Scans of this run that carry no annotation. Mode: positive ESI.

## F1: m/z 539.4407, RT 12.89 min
(539.4346 22)
(536.3391 9)
(497.3782 7)
(471.3365 7)
(432.2916 7)
(365.1358 5)
(339.2653 8)
(338.9998 6)
(336.3174 8)
(327.2011 6)
(299.3104 8)
(299.1236 8)
(282.2816 15)
(281.3038 6)
(254.1244 6)
(239.9820 10)
(228.1412 26)
(227.1384 100)
(226.9469 9)
(211.9995 7)
(201.0254 6)
(198.8619 7)
(171.9978 6)
(164.9211 6)
(109.1020 10)
(104.0091 9)

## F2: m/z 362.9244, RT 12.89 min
(361.1483 5)
(229.0811 5)
(181.0549 4)
(174.1005 7)
(164.0787 6)
(163.0735 32)
(131.0088 3)
(106.0372 6)
(105.0338 100)
(91.0150 4)
(90.9727 7)
(78.0722 6)

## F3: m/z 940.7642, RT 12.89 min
(940.7694 42)
(939.0254 11)
(938.7452 18)
(937.7709 8)
(937.7100 18)
(869.6317 8)
(739.5646 8)
(679.5234 8)
(617.4246 9)
(595.4769 9)
(447.3002 10)
(416.3591 8)
(413.3700 8)
(344.8855 8)
(334.2457 8)
(328.2891 10)
(315.3012 9)
(284.2417 9)
(283.2634 100)
(277.2436 8)
(237.1931 8)
(226.9503 11)
(221.1367 15)
(213.2304 7)
(188.1048 8)
(183.1094 8)
(149.1304 9)
(122.0699 9)

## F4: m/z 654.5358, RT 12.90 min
(654.5341 17)
(652.5580 6)
(651.5450 11)
(339.1098 6)
(338.1064 45)
(337.1040 100)
(307.2653 3)

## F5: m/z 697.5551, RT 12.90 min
(697.5471 100)
(695.5815 40)
(695.5389 47)
(678.6379 8)
(554.3922 8)
(439.8212 8)
(439.3414 8)
(439.3086 11)
(438.2683 7)
(436.9407 8)
(413.2943 9)
(411.2889 13)
(388.2438 10)
(385.2345 39)
(342.7246 8)
(337.1018 17)
(307.2674 20)
(291.2127 8)
(277.1422 8)
(255.2376 11)
(234.0766 10)
(226.9420 7)
(218.9173 9)
(200.1299 8)
(168.1089 8)
(167.1058 9)
(158.9655 10)
(111.1147 9)

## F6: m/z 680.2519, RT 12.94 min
(677.5686 3)
(621.4191 10)
(564.3801 3)
(563.3788 8)
(506.3353 4)
(505.3335 14)
(448.2928 3)
(447.2926 13)
(389.2502 6)
(371.2400 3)
(366.1380 23)
(365.1349 100)
(338.1042 7)
(337.1024 35)
(233.1722 14)
(175.1309 12)
(157.1233 8)
(117.0898 15)
(115.0763 4)

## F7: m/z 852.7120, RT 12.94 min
(852.7078 36)
(850.6882 29)
(850.6328 10)
(849.6815 19)
(849.6353 10)
(781.5915 13)
(567.4346 9)
(565.4047 9)
(564.3995 9)
(539.4408 36)
(503.3891 7)
(369.1873 8)
(355.0667 9)
(338.1099 7)
(337.1034 48)
(327.2856 10)
(285.2475 9)
(284.2690 11)
(283.2614 100)
(283.1789 7)
(273.2146 7)
(213.1684 7)
(211.1672 7)
(201.1623 8)
(161.1189 11)
(143.0887 8)
(117.0919 8)
(106.0705 7)

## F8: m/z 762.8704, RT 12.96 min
(738.5123 18)
(737.5026 54)
(679.4612 39)
(621.4185 40)
(563.3721 56)
(506.3438 27)
(505.3372 56)
(496.8337 24)
(496.3276 27)
(467.3109 27)
(447.2961 51)
(438.2897 29)
(409.2587 26)
(389.2483 36)
(380.2427 19)
(305.8641 23)
(291.2144 32)
(273.1845 28)
(244.1665 34)
(233.1741 100)
(215.1436 20)
(197.1140 29)
(186.1214 53)
(175.1329 81)
(157.1216 45)
(117.0905 94)
(115.0751 55)
(99.0810 39)

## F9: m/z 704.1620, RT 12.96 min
(702.5285 7)
(701.5405 8)
(700.5623 4)
(679.4540 5)
(621.4075 4)
(611.4091 4)
(563.3821 6)
(561.3479 4)
(505.3263 4)
(503.3137 5)
(496.3183 4)
(447.2943 5)
(437.2889 4)
(399.7832 4)
(397.3779 4)
(387.2330 9)
(366.1354 10)
(365.1337 100)
(311.2950 5)
(233.1726 6)
(226.9550 4)
(214.1344 6)
(186.1184 4)
(179.1439 4)
(176.1401 5)
(175.1313 6)
(159.1384 5)
(115.0776 6)

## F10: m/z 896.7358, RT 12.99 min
(896.7306 60)
(894.7170 13)
(894.6601 10)
(892.7054 7)
(841.6530 9)
(736.5754 7)
(728.5043 7)
(582.4207 9)
(579.4705 6)
(547.4210 7)
(528.2999 7)
(465.3723 8)
(397.2393 7)
(374.1953 6)
(327.2799 7)
(299.9767 6)
(293.2125 8)
(284.2636 24)
(283.2620 100)
(265.1593 6)
(264.1812 7)
(233.1181 9)
(226.9506 9)
(219.1351 6)
(208.1102 6)
(119.0526 15)
(117.0895 8)
(95.0631 6)

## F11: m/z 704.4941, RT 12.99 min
(702.5994 5)
(701.5794 5)
(701.5328 6)
(686.7928 3)
(561.3604 4)
(503.3097 3)
(445.2773 8)
(440.3265 3)
(437.2764 8)
(396.3690 3)
(389.2454 3)
(366.1334 8)
(365.1339 100)
(362.9286 6)
(353.3356 5)
(351.2167 5)
(308.2654 3)
(307.2562 3)
(283.2654 7)
(273.1909 3)
(226.9494 3)
(175.1286 8)
(165.0513 3)
(157.1244 7)
(144.9921 3)
(117.0913 13)
(115.0790 5)
(99.0791 4)

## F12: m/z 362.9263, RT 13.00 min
(259.1192 4)
(243.1025 22)
(239.1183 3)
(165.0872 4)
(164.0790 15)
(164.0625 5)
(163.0765 90)
(159.9708 3)
(158.9630 10)
(158.0134 3)
(151.0914 4)
(145.0248 4)
(141.0125 4)
(106.0365 16)
(105.0335 100)
(90.9751 10)

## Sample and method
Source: Homo sapiens
Instrument: maXis
Study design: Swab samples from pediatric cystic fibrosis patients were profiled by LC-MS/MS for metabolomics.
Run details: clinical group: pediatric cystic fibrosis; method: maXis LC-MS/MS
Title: Pediatric CF samples
Accession: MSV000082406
